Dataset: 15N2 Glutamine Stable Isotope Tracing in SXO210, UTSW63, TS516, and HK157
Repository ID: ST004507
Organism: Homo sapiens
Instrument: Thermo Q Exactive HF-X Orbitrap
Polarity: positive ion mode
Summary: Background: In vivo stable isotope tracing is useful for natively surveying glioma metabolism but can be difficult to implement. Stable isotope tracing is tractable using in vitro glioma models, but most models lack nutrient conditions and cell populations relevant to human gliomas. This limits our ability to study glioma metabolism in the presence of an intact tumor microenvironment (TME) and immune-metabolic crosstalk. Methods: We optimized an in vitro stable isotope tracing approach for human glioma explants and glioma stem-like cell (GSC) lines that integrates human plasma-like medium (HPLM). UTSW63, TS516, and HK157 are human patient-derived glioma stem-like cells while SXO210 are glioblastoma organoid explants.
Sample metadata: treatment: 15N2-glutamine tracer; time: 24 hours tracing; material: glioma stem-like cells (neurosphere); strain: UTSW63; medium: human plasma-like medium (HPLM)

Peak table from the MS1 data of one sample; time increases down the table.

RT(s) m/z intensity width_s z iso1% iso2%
226 184.132 3.3e4 11 - - -
226 358.206 1.9e4 21 - - -
228 118.064 2.3e4 9 - - -
229 338.883 2.1e4 7 - - -
229 158.173 2.0e4 42 - - -
229 227.194 1.8e4 20 - - -
230 266.172 4.5e4 28 - - -
230 245.112 3.4e4 20 - - -
230 291.128 2.6e4 64 - - -
230 250.987 2.0e4 39 - - -
232 97.064 2.1e4 31 - - -
233 169.037 6.1e4 85 - - -
233 123.091 2.0e4 16 - - -
235 172.975 2.2e4 53 - - -
235 129.065 1.8e4 41 - - -
236 98.984 2.2e4 14 - - -
236 282.145 2.0e4 38 - - -
236 227.211 1.9e4 12 - - -
237 200.236 4.0e4 13 - - -
237 250.023 3.1e4 7 - - -
237 232.060 2.2e4 35 - - -
237 274.976 2.1e4 14 - - -
237 226.903 1.9e4 28 - - -
238 75.067 2.6e4 46 - - -
239 246.242 2.9e4 20 - - -
239 208.917 1.9e4 41 - - -
239 160.096 1.8e4 7 - - -
240 93.070 2.1e4 45 - - -
242 131.081 2.3e5 60 1 4 -
242 116.027 3.1e4 31 - - -
242 313.174 2.0e4 8 - - -
242 438.377 1.9e4 11 - - -
243 74.097 7.9e4 18 - - -
243 224.848 4.1e4 23 - - -
243 812.538 3.3e4 42 - - -
243 246.889 2.5e4 16 - - -
243 202.179 2.1e4 16 - - -
243 254.979 2.0e4 27 - - -
243 198.185 1.8e4 11 - - -
244 208.934 3.1e4 23 - - -
244 209.988 2.5e4 88 - - -
245 606.366 2.1e4 28 - - -
245 788.539 2.0e4 27 - - -
245 156.113 1.8e4 15 - - -
246 148.096 1.1e5 9 - - -
246 100.112 8.3e4 18 - - -
246 140.985 6.2e4 20 - - -
246 176.037 3.9e4 9 - - -
246 405.197 2.8e4 57 - - -
246 584.353 2.4e4 27 - - -
246 650.392 2.0e4 59 - - -
248 123.940 1.2e5 159 - - -
248 116.143 6.9e4 47 - - -
248 174.112 6.7e4 11 - - -
248 108.080 2.1e4 9 - - -
249 97.076 8.7e4 24 - - -
249 231.250 8.6e4 35 - - -
249 254.221 2.8e4 53 - - -
249 240.881 2.6e4 6 - - -
250 164.091 6.4e4 11 - - -
251 526.428 2.1e4 7 - - -
252 226.190 1.2e5 170 - - -
255 336.846 2.2e4 8 - - -
256 90.074 3.0e4 20 - - -
256 239.174 2.5e4 18 - - -
258 252.048 3.1e4 43 - - -
259 212.100 3.2e4 49 - - -
262 144.927 2.0e5 21 - - -
262 270.020 3.5e4 11 - - -
262 226.903 2.1e4 13 - - -
263 268.131 2.1e4 22 - - -
264 194.153 1.9e4 16 - - -
265 155.081 2.1e4 16 - - -
265 672.906 1.8e4 12 - - -
266 584.352 3.0e4 8 - - -
266 388.225 2.5e4 18 - - -
266 335.027 2.5e4 83 - - -
266 103.930 2.0e4 48 - - -
268 95.060 2.3e5 88 - - -
268 160.901 2.2e5 18 - - -
268 157.169 1.9e5 178 - - -
268 116.107 2.9e4 16 - - -
268 137.058 2.7e4 8 - - -
268 245.094 2.0e4 9 - - -
268 212.152 1.9e4 48 - - -
269 150.112 2.3e5 14 - - -
269 149.023 2.1e5 117 1 10 -
269 98.060 2.4e4 47 - - -
269 274.200 1.9e4 11 - - -
270 96.921 2.0e5 185 - - -
270 144.101 2.0e4 12 - - -
270 159.076 2.0e4 18 - - -
271 212.101 2.8e4 40 - - -
271 152.106 2.3e4 15 - - -
271 628.379 2.3e4 18 - - -
271 403.178 1.9e4 19 - - -
272 176.037 5.4e4 7 - - -
272 153.090 4.5e4 9 - - -
272 224.846 4.0e4 6 - - -
272 277.190 2.8e4 73 - - -
273 226.083 1.7e5 8 - - -
273 142.122 1.2e5 9 - - -
273 85.010 7.4e4 8 - - -
273 102.037 3.5e4 7 - - -
273 118.065 3.0e4 14 - - -
273 131.016 2.7e4 7 - - -
273 180.101 2.6e4 28 - - -
273 181.898 2.4e4 13 - - -
273 135.080 2.4e4 9 - - -
273 128.081 2.2e4 60 - - -
273 373.096 2.2e4 81 - - -
273 303.902 2.1e4 16 - - -
275 188.127 1.8e5 9 1 12 -
275 124.112 7.2e4 11 - - -
275 248.065 4.0e4 7 - - -
275 275.109 3.1e4 8 - - -
275 172.975 3.0e4 48 - - -
276 107.085 5.7e4 9 - - -
276 125.096 4.0e4 9 - - -
276 105.070 3.2e4 9 - - -
276 246.180 2.8e4 7 - - -
276 253.127 2.7e4 8 - - -
276 160.096 2.7e4 33 - - -
276 158.173 2.5e4 19 - - -
276 230.988 2.4e4 42 - - -
276 111.080 2.3e4 11 - - -
276 526.429 1.9e4 8 - - -
277 115.063 9.8e4 7 - - -
277 300.860 2.6e4 22 - - -
277 391.282 1.9e4 47 - - -
278 227.124 1.9e5 6 - - -
278 181.993 3.4e4 19 - - -
278 606.367 2.1e4 15 - - -
279 224.848 6.0e4 8 - - -
279 172.118 4.4e4 7 - - -
279 202.216 3.7e4 18 - - -
279 252.048 3.2e4 14 - - -
279 239.148 2.8e4 16 - - -
279 87.080 2.4e4 33 - - -
279 190.049 2.1e4 16 - - -
279 126.055 1.9e4 66 - - -
280 178.122 1.9e5 43 - - -
280 419.313 3.0e4 32 - - -
280 239.138 2.5e4 12 - - -
280 294.876 1.9e4 9 - - -
282 186.221 5.3e4 26 - - -
282 254.047 3.2e4 35 - - -
283 298.026 8.5e4 11 - - -
283 276.179 2.6e4 9 - - -
283 222.175 2.1e4 9 - - -
284 139.050 2.4e5 9 - - -
284 121.039 2.4e5 7 - - -
284 140.037 2.1e5 9 - - -
284 248.034 4.4e4 12 - - -
284 164.091 3.3e4 14 - - -
284 93.044 3.2e4 6 - - -
284 329.074 2.8e4 5 - - -
284 345.048 2.5e4 9 - - -
284 354.283 2.4e4 13 - - -
284 209.068 2.4e4 23 - - -
284 115.086 1.8e4 18 - - -
285 282.052 2.5e5 9 1 10 10
285 185.164 9.5e4 49 - - -
285 271.015 3.7e4 21 - - -
285 162.058 3.4e4 9 - - -
285 383.003 3.3e4 8 - - -
285 367.030 3.1e4 7 - - -
285 455.184 2.6e4 8 - - -
285 179.125 2.4e4 43 - - -
285 302.055 2.4e4 8 - - -
285 155.081 2.2e4 50 - - -
285 322.045 1.9e4 7 - - -
286 266.079 2.3e5 8 - - -
286 280.168 1.1e5 9 - - -
286 340.011 2.6e4 9 - - -
286 348.905 2.5e4 28 - - -
287 98.918 6.9e4 36 - - -
287 270.021 3.8e4 12 - - -
287 285.123 2.4e4 8 - - -
290 129.065 2.8e4 79 - - -
290 628.379 2.6e4 29 - - -
290 240.881 2.1e4 13 - - -
291 212.175 1.1e5 55 - - -
291 186.123 9.8e4 79 - - -
291 130.155 6.2e4 9 - - -
291 74.060 6.0e4 26 - - -
291 251.053 4.6e4 28 - - -
291 172.096 2.7e4 22 - - -
291 266.172 2.7e4 12 - - -
291 179.063 2.4e4 43 - - -
291 144.982 2.3e4 15 - - -
292 206.066 3.2e4 29 - - -
292 442.856 2.4e4 48 - - -
292 246.242 2.2e4 14 - - -
292 212.152 1.9e4 25 - - -
293 130.131 1.1e5 9 - - -
293 225.042 2.5e4 23 - - -
293 232.061 2.4e4 28 - - -
293 130.149 2.4e4 18 - - -
294 290.999 4.2e4 16 - - -
294 465.141 3.6e4 9 - - -
294 130.167 2.6e4 7 - - -
294 319.053 2.6e4 33 - - -
296 114.892 5.5e4 21 - - -
296 236.072 2.7e4 41 - - -
296 306.973 2.6e4 11 - - -
296 311.133 2.4e4 45 - - -
296 121.101 2.2e4 70 - - -
297 322.076 2.8e4 16 - - -
297 336.846 2.7e4 16 - - -
298 159.027 2.0e5 7 - - -
298 132.101 1.5e5 9 - - -
298 205.047 4.0e4 8 - - -
298 100.021 3.2e4 7 - - -
298 153.138 3.2e4 29 - - -
298 149.059 2.2e4 14 - - -
298 758.565 1.9e4 18 - - -
298 89.115 1.8e4 7 - - -
299 157.169 2.0e5 49 - - -
299 175.001 1.2e5 8 - - -
299 103.131 9.2e4 48 - - -
299 74.097 7.2e4 28 - - -
299 300.860 1.9e4 33 - - -
299 142.122 1.9e4 25 - - -
299 212.038 1.9e4 40 - - -
300 85.039 4.0e4 28 - - -
300 242.078 2.4e4 16 - - -
300 87.080 2.4e4 18 - - -
300 216.867 1.9e4 12 - - -
302 218.138 1.2e5 9 - - -
302 304.898 5.1e4 40 - - -
302 155.154 4.1e4 13 - - -
302 212.100 2.9e4 22 - - -
303 210.079 6.4e4 36 - - -
303 130.150 3.6e4 9 - - -
303 308.008 2.7e4 75 - - -
303 113.059 2.4e4 34 - - -
303 246.242 2.3e4 13 - - -
303 405.198 2.0e4 22 - - -
304 271.073 1.1e5 11 - - -
304 81.044 7.7e4 241 - - -
304 322.908 3.6e4 13 - - -
304 188.128 2.8e4 19 - - -
304 364.879 2.3e4 11 - - -
304 354.857 2.2e4 45 - - -
304 445.163 2.1e4 23 - - -
305 149.023 2.5e5 42 - - -
305 109.076 4.1e4 42 - - -
305 246.889 2.5e4 29 - - -
305 230.915 2.1e4 48 - - -
305 226.903 2.1e4 21 - - -
305 239.148 2.1e4 28 - - -
305 154.066 2.0e4 15 - - -
306 241.154 2.0e5 11 1 14 -
306 157.108 1.2e5 95 - - -
306 139.122 1.1e5 46 - - -
306 231.083 8.1e4 7 - - -
306 338.883 4.7e4 68 - - -
306 102.147 2.1e4 20 - - -
307 229.154 6.6e4 11 - - -
307 235.079 4.7e4 34 - - -
307 118.068 3.4e4 72 - - -
307 115.086 3.1e4 18 - - -
307 606.367 2.5e4 12 - - -
307 308.232 2.0e4 19 - - -
309 80.948 1.3e5 122 - - -
309 204.044 2.0e4 36 - - -
310 263.109 1.5e5 9 - - -
310 279.083 3.4e4 9 - - -
310 146.153 3.1e4 14 - - -
310 143.154 2.6e4 11 - - -
310 193.133 2.2e4 31 - - -
310 118.110 2.1e4 67 - - -
310 250.024 2.0e4 15 - - -
310 244.190 1.9e4 20 - - -
311 320.872 5.2e4 67 - - -
311 275.025 3.5e4 46 - - -
311 265.138 3.1e4 7 - - -
311 241.127 2.6e4 9 - - -
311 118.064 2.0e4 7 - - -
312 148.096 4.5e4 8 - - -
312 127.123 3.1e4 19 - - -
313 112.075 2.2e4 21 - - -
313 174.112 2.2e4 16 - - -
313 151.096 2.0e4 26 - - -
313 102.130 1.9e4 7 - - -
314 82.945 4.9e4 72 - - -
314 132.987 2.5e4 6 - - -
316 211.136 3.2e4 9 - - -
316 128.107 2.6e4 12 - - -
316 139.075 2.3e4 12 - - -
316 467.100 1.8e4 27 - - -
317 196.094 4.7e4 8 - - -
317 250.079 3.3e4 9 - - -
317 156.101 3.2e4 9 - - -
318 266.053 4.2e4 7 - - -
319 228.006 3.5e4 26 - - -
319 236.163 2.1e4 12 - - -
319 144.101 1.9e4 9 - - -
320 372.100 2.9e4 7 - - -
320 232.144 2.1e4 21 - - -
320 207.158 2.1e4 15 - - -
320 341.017 2.0e4 46 - - -
320 285.870 1.9e4 22 - - -
321 96.927 4.6e4 29 - - -
321 337.145 2.9e4 13 - - -
323 116.143 2.9e4 14 - - -
323 180.087 2.5e4 9 - - -
323 197.000 2.5e4 29 - - -
324 202.069 3.0e4 6 - - -
324 164.091 2.7e4 21 - - -
324 319.053 2.5e4 20 - - -
324 266.914 2.1e4 9 - - -
324 268.863 1.8e4 16 - - -
325 165.086 1.0e5 8 - - -
325 146.117 5.2e4 11 - - -
325 146.081 3.0e4 19 - - -
325 72.081 2.4e4 15 - - -
325 164.066 1.9e4 19 - - -
326 213.122 7.1e4 23 - - -
326 127.072 7.1e4 8 - - -
326 134.081 4.4e4 8 - - -
326 260.906 4.3e4 33 - - -
326 88.127 2.1e4 9 - - -
326 100.039 1.9e4 22 - - -
327 146.018 2.8e4 14 - - -
329 76.075 4.5e4 46 - - -
329 130.122 3.5e4 27 - - -
329 150.026 2.7e4 15 - - -
329 282.887 2.4e4 25 - - -
329 157.097 2.3e4 19 - - -
329 300.859 1.8e4 13 - - -
330 134.026 6.5e4 6 - - -
330 178.035 2.9e4 50 - - -
330 241.997 2.9e4 7 - - -
330 166.046 2.9e4 6 - - -
331 101.107 7.9e4 12 - - -
331 88.021 4.7e4 25 - - -
331 144.895 1.8e4 27 - - -
332 210.049 2.3e5 7 - - -
332 226.023 1.3e5 7 - - -
332 125.107 1.3e5 28 - - -
332 118.065 9.1e4 7 - - -
332 159.157 3.6e4 14 - - -
332 131.049 2.9e4 5 - - -
332 332.894 2.0e4 8 - - -
332 388.225 2.0e4 33 - - -
333 90.091 1.6e5 117 - - -
333 250.891 1.2e5 32 - - -
333 106.086 1.0e5 9 - - -
333 149.059 4.5e4 8 - - -
333 107.049 4.5e4 8 - - -
333 138.066 4.0e4 9 - - -
333 175.044 3.6e4 16 - - -
333 107.085 3.5e4 15 - - -
333 212.032 3.4e4 19 - - -
333 276.879 2.9e4 8 - - -
333 324.823 2.8e4 29 - - -
333 335.868 2.2e4 15 - - -
333 183.148 2.2e4 11 - - -
333 144.960 1.9e4 30 - - -
334 84.080 6.6e4 10 - - -
334 93.021 3.5e4 102 - - -
334 266.016 2.8e4 6 - - -
334 170.135 2.7e4 9 - - -
334 225.042 2.6e4 26 - - -
336 146.925 1.0e5 25 - - -
336 290.883 5.4e4 33 - - -
336 171.125 5.3e4 20 - - -
336 262.200 2.6e4 6 - - -
337 136.021 1.0e5 78 - - -
337 137.045 7.1e4 8 - - -
337 170.123 6.8e4 10 - - -
337 307.043 4.6e4 7 - - -
338 224.844 8.4e4 12 - - -
338 170.169 5.8e4 25 - - -
338 205.120 5.3e4 7 - - -
338 291.068 5.1e4 9 - - -
338 144.101 4.7e4 8 - - -
338 297.081 3.8e4 15 - - -
338 159.112 2.5e4 26 - - -
338 359.027 2.3e4 15 - - -
338 167.054 2.0e4 20 - - -
339 143.117 1.8e5 16 - - -
339 167.048 1.5e5 16 - - -
339 184.919 1.4e5 23 - - -
339 170.132 1.3e5 15 - - -
339 200.893 1.3e5 29 - - -
339 226.104 9.8e4 7 - - -
339 170.087 7.4e4 18 - - -
339 172.152 6.1e4 8 - - -
339 192.039 5.9e4 6 - - -
339 269.896 5.2e4 10 - - -
339 242.078 5.2e4 8 - - -
339 187.126 5.1e4 8 - - -
339 169.133 4.8e4 25 - - -
339 322.831 4.4e4 12 - - -
339 300.861 3.9e4 22 - - -
339 348.867 3.8e4 10 - - -
339 300.858 2.9e4 14 - - -
